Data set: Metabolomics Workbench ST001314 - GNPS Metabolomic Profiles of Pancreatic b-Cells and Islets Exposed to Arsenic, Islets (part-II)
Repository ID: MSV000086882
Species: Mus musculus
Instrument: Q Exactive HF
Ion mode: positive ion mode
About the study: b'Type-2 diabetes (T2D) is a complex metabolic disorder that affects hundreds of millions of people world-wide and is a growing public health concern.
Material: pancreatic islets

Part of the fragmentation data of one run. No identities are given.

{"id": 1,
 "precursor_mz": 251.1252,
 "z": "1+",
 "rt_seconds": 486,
 "mz_values": [251.1266,236.9907,220.9947,218.9809,206.9798,205.0126,192.9638,188.9691,163.1102,98.9844],
 "intensity_values": [976,681,77,363,1000,108,129,365,82,181]}

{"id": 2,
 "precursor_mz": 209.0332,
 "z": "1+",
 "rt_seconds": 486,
 "mz_values": [181.0090,177.0088,163.0020,149.0114,144.9915,120.9809,116.9987,102.9701,98.9868,84.9596],
 "intensity_values": [44,47,409,39,180,38,48,159,94,1000]}

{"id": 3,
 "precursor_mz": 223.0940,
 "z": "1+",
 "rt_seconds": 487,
 "mz_values": [223.0909,195.9736,191.0218,177.9652,163.9762,163.0277,162.9963,149.9587,145.9649,84.9595],
 "intensity_values": [1000,121,102,294,157,80,109,80,129,256]}

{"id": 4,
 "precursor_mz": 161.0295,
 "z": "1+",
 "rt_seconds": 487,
 "mz_values": [159.0131,146.9928,146.9730,133.0247,132.9585,129.0303,127.0344,115.0144,114.9482,96.9374],
 "intensity_values": [536,332,192,192,274,889,402,1000,199,243]}

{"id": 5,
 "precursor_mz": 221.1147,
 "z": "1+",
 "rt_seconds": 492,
 "mz_values": [221.1154,207.0126,192.9989,175.0291,174.9947,161.0953,106.0862,102.9704,90.9766,84.9594],
 "intensity_values": [1000,98,39,70,51,49,151,48,629,217]}

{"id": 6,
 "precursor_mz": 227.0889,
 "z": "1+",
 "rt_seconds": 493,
 "mz_values": [227.0870,213.0033,212.9666,203.9368,186.9345,182.9899,168.9233,130.9048,90.9765,84.9598],
 "intensity_values": [1000,38,37,57,47,41,41,32,279,145]}

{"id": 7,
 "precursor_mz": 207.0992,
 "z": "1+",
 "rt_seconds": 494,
 "mz_values": [207.1012,193.0106,192.9749,178.9561,166.0358,165.0089,160.9606,146.9686,98.9595,84.9597],
 "intensity_values": [1000,84,107,126,179,109,121,91,117,151]}

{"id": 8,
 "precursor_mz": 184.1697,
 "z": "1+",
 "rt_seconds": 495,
 "mz_values": [184.1693,152.9690,138.9893,120.9788,106.9633,104.9485,88.9525,87.9555,84.9598,84.0806],
 "intensity_values": [806,120,140,90,296,87,1000,83,112,122]}

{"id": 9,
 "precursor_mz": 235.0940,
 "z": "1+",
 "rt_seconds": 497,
 "mz_values": [221.9791,220.9809,207.0538,190.9706,189.0434,179.1069,163.0271,119.0014,100.9907,84.9597],
 "intensity_values": [160,247,1000,136,489,163,411,127,137,111]}

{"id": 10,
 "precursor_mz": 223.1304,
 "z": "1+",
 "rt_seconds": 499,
 "mz_values": [223.1320,195.9737,191.1041,191.0240,177.9650,163.9765,162.9983,149.9624,145.9657,84.9596],
 "intensity_values": [1000,75,614,58,240,113,71,58,87,183]}

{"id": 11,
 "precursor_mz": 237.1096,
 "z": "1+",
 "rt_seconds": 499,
 "mz_values": [237.1079,222.9744,208.9594,206.9792,205.0111,204.9633,192.9641,190.9952,174.9533,123.0416],
 "intensity_values": [709,1000,234,236,128,329,702,210,206,169]}

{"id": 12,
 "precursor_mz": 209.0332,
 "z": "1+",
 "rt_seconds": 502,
 "mz_values": [181.0088,177.0881,177.0104,163.0021,144.9941,120.9810,116.9989,102.9700,98.9866,84.9596],
 "intensity_values": [48,89,59,400,182,35,47,150,95,1000]}

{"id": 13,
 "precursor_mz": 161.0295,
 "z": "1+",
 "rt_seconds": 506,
 "mz_values": [159.0131,146.9927,146.9728,133.0250,132.9580,129.0304,127.0347,115.0145,114.9483,96.9376],
 "intensity_values": [477,341,185,207,282,976,437,1000,173,255]}

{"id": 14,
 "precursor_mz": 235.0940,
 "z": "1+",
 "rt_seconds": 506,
 "mz_values": [235.0912,221.9757,220.9805,207.0538,189.0415,163.0280,145.0162,119.0006,100.9901,84.9593],
 "intensity_values": [1000,87,157,907,361,368,120,103,115,101]}

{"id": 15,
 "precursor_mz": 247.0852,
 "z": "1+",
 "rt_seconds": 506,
 "mz_values": [247.0822,232.9269,218.9527,204.9329,200.9482,184.9120,182.9038,176.9369,158.9273,84.9595],
 "intensity_values": [1000,868,186,366,176,242,193,188,446,552]}

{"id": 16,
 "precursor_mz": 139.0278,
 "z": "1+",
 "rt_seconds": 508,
 "mz_values": [125.0392,120.9630,114.0887,111.0232,106.9628,102.9698,96.0777,88.9526,84.9594,74.0964],
 "intensity_values": [284,62,176,200,116,71,80,503,334,1000]}

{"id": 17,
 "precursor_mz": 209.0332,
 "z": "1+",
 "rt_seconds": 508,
 "mz_values": [181.0089,177.0118,163.0016,149.0115,144.9938,120.9806,116.9996,102.9701,98.9864,84.9596],
 "intensity_values": [45,50,380,32,161,35,46,148,90,1000]}

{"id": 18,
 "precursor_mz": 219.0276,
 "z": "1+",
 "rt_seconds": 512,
 "mz_values": [219.0238,205.0114,203.1418,191.0603,190.9948,186.9997,175.0013,172.9860,156.9911,84.9596],
 "intensity_values": [58,1000,38,142,153,140,150,37,44,50]}

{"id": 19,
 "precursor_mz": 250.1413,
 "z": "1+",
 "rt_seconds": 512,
 "mz_values": [250.1428,236.9908,235.9970,218.9801,206.9798,205.9835,205.0116,192.9642,188.9691,98.9844],
 "intensity_values": [868,698,124,357,1000,173,101,93,352,194]}

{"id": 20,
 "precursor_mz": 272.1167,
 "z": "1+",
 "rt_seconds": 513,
 "mz_values": [272.1127,258.8954,258.1009,257.9056,240.0902,230.9061,222.0803,202.9125,201.9146,84.9593],
 "intensity_values": [91,79,1000,56,296,31,24,63,19,25]}

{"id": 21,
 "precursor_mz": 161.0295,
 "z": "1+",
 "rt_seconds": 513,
 "mz_values": [159.0132,146.9929,146.9730,133.0249,132.9573,129.0302,127.0345,115.0144,114.9479,96.9376],
 "intensity_values": [420,315,195,211,249,866,421,1000,176,231]}

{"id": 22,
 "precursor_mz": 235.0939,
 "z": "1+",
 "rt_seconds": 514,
 "mz_values": [235.0916,220.9809,207.0542,190.9691,189.0426,165.0490,163.0272,145.0169,119.0007,84.9589],
 "intensity_values": [1000,84,487,50,183,95,200,65,68,49]}

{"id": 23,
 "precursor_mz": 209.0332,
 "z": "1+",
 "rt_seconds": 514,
 "mz_values": [181.0087,177.0112,163.0020,149.0115,144.9914,120.9801,116.9993,102.9701,98.9863,84.9596],
 "intensity_values": [47,48,415,31,177,39,49,144,83,1000]}

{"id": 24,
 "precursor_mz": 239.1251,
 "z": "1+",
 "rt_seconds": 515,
 "mz_values": [239.1279,224.9732,207.0997,194.9595,181.9160,165.0884,125.0212,123.0414,89.0595,84.9594],
 "intensity_values": [1000,192,57,93,54,684,77,47,40,63]}

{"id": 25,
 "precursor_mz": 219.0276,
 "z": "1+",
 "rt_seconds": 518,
 "mz_values": [205.0115,203.1436,190.9944,187.0005,176.9798,175.0009,173.0129,172.9857,156.9910,84.9594],
 "intensity_values": [1000,38,167,143,26,144,29,35,50,49]}

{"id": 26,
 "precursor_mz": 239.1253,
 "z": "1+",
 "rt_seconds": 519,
 "mz_values": [239.1284,224.9733,208.1305,207.1006,206.9635,194.9611,181.9158,165.0885,90.9770,84.9600],
 "intensity_values": [595,110,1000,32,35,52,34,225,28,61]}

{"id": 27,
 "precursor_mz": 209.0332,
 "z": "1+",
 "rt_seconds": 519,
 "mz_values": [181.0082,177.0103,163.0020,149.0126,144.9913,120.9808,116.9992,102.9701,98.9867,84.9597],
 "intensity_values": [52,49,385,31,143,44,45,148,81,1000]}

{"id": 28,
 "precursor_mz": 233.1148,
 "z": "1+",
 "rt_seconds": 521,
 "mz_values": [233.1141,219.0282,205.0097,201.0206,189.0166,186.9988,175.0012,172.9491,171.0028,84.9595],
 "intensity_values": [1000,475,243,68,144,35,94,55,45,45]}

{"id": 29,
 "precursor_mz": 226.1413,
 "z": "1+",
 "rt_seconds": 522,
 "mz_values": [226.1429,213.0036,208.1752,208.1306,201.9436,194.1157,182.9904,158.9638,90.9765,84.9596],
 "intensity_values": [913,36,44,1000,34,79,69,48,325,178]}

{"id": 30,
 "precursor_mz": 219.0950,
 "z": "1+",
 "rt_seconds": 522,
 "mz_values": [219.0953,205.0116,203.1433,190.9939,186.9997,177.0481,175.0013,165.0482,156.9908,84.9594],
 "intensity_values": [1000,629,23,99,84,31,108,169,29,28]}

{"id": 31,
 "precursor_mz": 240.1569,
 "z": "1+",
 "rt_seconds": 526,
 "mz_values": [240.1600,227.0324,226.9529,221.1191,209.1141,208.1304,199.9256,181.9161,181.0456,84.9596],
 "intensity_values": [1000,65,130,57,78,830,62,88,77,62]}

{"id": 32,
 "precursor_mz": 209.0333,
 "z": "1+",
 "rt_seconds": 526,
 "mz_values": [181.0092,177.0096,163.0016,149.0118,144.9911,120.9804,116.9997,102.9701,98.9865,84.9596],
 "intensity_values": [47,49,391,27,161,41,45,144,82,1000]}

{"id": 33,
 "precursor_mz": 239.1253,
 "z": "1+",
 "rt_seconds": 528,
 "mz_values": [224.9693,208.9763,208.1296,207.1002,206.9615,194.9604,165.0890,123.0419,90.9769,84.9597],
 "intensity_values": [1000,230,256,215,279,600,767,391,270,531]}

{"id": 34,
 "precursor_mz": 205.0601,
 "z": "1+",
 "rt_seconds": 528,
 "mz_values": [191.9710,190.9962,177.9564,172.9840,164.0403,163.9773,163.0028,158.9630,145.9665,84.9596],
 "intensity_values": [423,1000,565,150,394,211,142,192,348,212]}

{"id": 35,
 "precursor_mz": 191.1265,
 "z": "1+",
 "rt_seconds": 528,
 "mz_values": [178.9707,165.9758,160.9633,159.0130,150.9693,147.9656,147.0171,132.9701,132.9581,103.9391],
 "intensity_values": [823,552,614,441,464,1000,511,612,796,556]}

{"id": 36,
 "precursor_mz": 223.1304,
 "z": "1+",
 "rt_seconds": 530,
 "mz_values": [223.1325,195.9781,191.1043,191.0245,177.9651,163.9758,163.0293,162.9966,145.9671,84.9598],
 "intensity_values": [818,54,1000,50,216,111,67,52,104,156]}

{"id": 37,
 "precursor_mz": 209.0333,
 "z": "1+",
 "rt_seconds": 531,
 "mz_values": [181.0098,177.0090,163.0016,149.0124,144.9913,120.9803,116.9990,102.9702,98.9864,84.9596],
 "intensity_values": [41,50,381,31,161,39,49,148,84,1000]}

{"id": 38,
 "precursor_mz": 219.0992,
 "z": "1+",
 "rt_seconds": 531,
 "mz_values": [219.0967,206.0126,205.0115,190.9938,186.9997,175.0013,172.9869,165.0483,156.9917,84.9597],
 "intensity_values": [1000,32,682,104,96,125,28,135,33,39]}

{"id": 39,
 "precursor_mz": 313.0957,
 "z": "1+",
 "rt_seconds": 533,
 "mz_values": [299.0799,281.0692,264.0630,263.0588,235.0661,179.1066,151.0758,133.0645,102.9702,84.9597],
 "intensity_values": [169,447,66,1000,96,337,66,93,85,781]}

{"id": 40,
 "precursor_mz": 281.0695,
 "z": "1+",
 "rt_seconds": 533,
 "mz_values": [281.0708,266.9766,263.0594,249.0642,248.9661,248.9007,234.9499,223.1303,179.1073,84.9597],
 "intensity_values": [154,130,754,103,307,108,128,129,238,1000]}

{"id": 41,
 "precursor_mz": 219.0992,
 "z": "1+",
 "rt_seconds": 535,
 "mz_values": [219.0966,206.0125,205.0116,190.9947,187.0006,178.0558,175.0017,165.0467,156.9908,84.9597],
 "intensity_values": [544,43,1000,175,179,289,178,49,43,57]}

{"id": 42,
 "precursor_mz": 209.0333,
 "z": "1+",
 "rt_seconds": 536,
 "mz_values": [191.1043,181.0099,177.0127,163.0018,149.0122,144.9907,116.9991,102.9702,98.9866,84.9596],
 "intensity_values": [62,46,40,389,32,172,49,121,83,1000]}

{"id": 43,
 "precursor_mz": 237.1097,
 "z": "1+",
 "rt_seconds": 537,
 "mz_values": [237.1076,222.9737,208.9598,206.9795,205.0098,204.9634,192.9640,190.9949,177.0887,174.9541],
 "intensity_values": [1000,916,231,241,165,305,621,228,233,193]}

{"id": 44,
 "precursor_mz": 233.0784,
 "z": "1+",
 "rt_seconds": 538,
 "mz_values": [219.0282,205.0090,201.0198,189.0165,186.9980,175.0016,172.9470,171.0043,156.9897,84.9587],
 "intensity_values": [1000,435,184,286,90,168,91,80,64,124]}

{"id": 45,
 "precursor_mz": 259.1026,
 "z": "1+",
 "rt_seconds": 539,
 "mz_values": [245.0693,230.9577,227.0587,212.9450,209.0482,203.9378,189.0431,171.0324,153.0222,84.9597],
 "intensity_values": [1000,27,549,29,134,29,52,97,29,28]}

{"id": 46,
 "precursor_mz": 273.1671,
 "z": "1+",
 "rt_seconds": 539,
 "mz_values": [273.1673,263.0794,260.0475,259.0436,258.8984,245.0692,227.0585,209.0485,202.9107,171.0327],
 "intensity_values": [1000,158,160,114,101,448,424,95,97,76]}

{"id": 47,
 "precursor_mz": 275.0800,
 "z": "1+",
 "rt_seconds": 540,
 "mz_values": [275.0767,261.0430,247.1009,243.0311,233.0687,229.0915,225.0211,211.0818,187.0043,73.0646],
 "intensity_values": [327,1000,173,161,64,239,87,69,91,116]}

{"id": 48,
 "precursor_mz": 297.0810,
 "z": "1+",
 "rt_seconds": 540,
 "mz_values": [297.0826,284.0680,283.0652,266.0562,265.0547,251.0878,247.0444,233.0285,227.0390,130.9817],
 "intensity_values": [108,75,1000,62,808,125,77,54,93,79]}

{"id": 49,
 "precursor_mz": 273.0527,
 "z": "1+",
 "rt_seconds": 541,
 "mz_values": [261.0431,247.1024,243.1067,243.0326,233.0698,229.0922,225.0210,211.0816,187.0046,73.0648],
 "intensity_values": [1000,175,35,144,36,230,74,66,87,96]}

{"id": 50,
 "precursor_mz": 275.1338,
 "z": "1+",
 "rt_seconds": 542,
 "mz_values": [262.0476,261.0433,247.1003,243.0312,233.0695,229.0906,225.0206,215.0595,187.0031,73.0648],
 "intensity_values": [80,1000,187,149,104,259,86,100,84,300]}

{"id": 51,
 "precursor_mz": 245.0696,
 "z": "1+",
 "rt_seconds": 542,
 "mz_values": [245.0697,231.9693,227.0594,217.9538,213.9586,203.9378,201.9225,199.9433,184.1695,183.9122],
 "intensity_values": [1000,225,568,397,205,177,344,203,526,743]}

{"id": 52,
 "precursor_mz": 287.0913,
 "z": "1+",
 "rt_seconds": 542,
 "mz_values": [273.0340,263.0797,259.0882,245.0693,245.0199,240.9310,227.0585,209.0485,171.0338,84.9597],
 "intensity_values": [142,412,57,1000,42,65,504,125,54,71]}

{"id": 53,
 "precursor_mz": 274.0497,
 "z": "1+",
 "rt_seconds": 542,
 "mz_values": [261.0445,260.0452,243.0316,242.9319,242.0336,233.0699,229.0751,215.0589,84.9596,73.0647],
 "intensity_values": [1000,812,135,124,136,156,173,166,116,455]}

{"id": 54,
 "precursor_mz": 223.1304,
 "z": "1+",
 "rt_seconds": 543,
 "mz_values": [223.1328,195.9770,191.1042,177.9647,163.9772,162.9953,149.9611,145.9659,90.9472,84.9595],
 "intensity_values": [876,86,1000,305,158,75,84,131,93,234]}

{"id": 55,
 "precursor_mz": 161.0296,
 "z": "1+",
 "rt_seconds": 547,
 "mz_values": [159.0134,146.9928,146.9731,133.0252,132.9581,129.0303,127.0345,115.0146,114.9484,96.9376],
 "intensity_values": [358,221,187,188,242,869,409,1000,155,236]}

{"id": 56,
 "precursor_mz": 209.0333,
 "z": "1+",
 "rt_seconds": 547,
 "mz_values": [181.0086,177.0126,163.0017,149.0121,144.9909,120.9816,116.9995,102.9702,98.9866,84.9597],
 "intensity_values": [42,53,377,30,156,35,45,158,76,1000]}

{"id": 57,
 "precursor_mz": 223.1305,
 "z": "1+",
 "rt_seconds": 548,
 "mz_values": [223.1330,195.9801,191.1042,191.0242,177.9651,163.9768,163.0294,145.9669,90.9478,84.9595],
 "intensity_values": [1000,73,676,87,280,153,73,151,86,204]}

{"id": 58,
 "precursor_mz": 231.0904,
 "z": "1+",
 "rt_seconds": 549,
 "mz_values": [221.1066,217.0333,203.0179,199.0229,198.9856,187.0212,185.0064,184.9702,84.9594,56.9651],
 "intensity_values": [217,1000,480,387,526,216,175,199,681,205]}

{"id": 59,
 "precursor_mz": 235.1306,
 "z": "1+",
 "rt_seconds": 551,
 "mz_values": [235.1316,220.9852,207.0541,189.0435,179.1067,163.0276,145.0185,119.0018,100.9916,84.9597],
 "intensity_values": [1000,24,248,114,23,107,30,30,30,24]}

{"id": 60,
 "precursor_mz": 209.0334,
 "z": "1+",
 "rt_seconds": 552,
 "mz_values": [181.0104,177.0102,162.9998,149.0121,144.9910,120.9809,116.9993,102.9703,98.9866,84.9597],
 "intensity_values": [48,57,372,29,144,42,42,154,68,1000]}
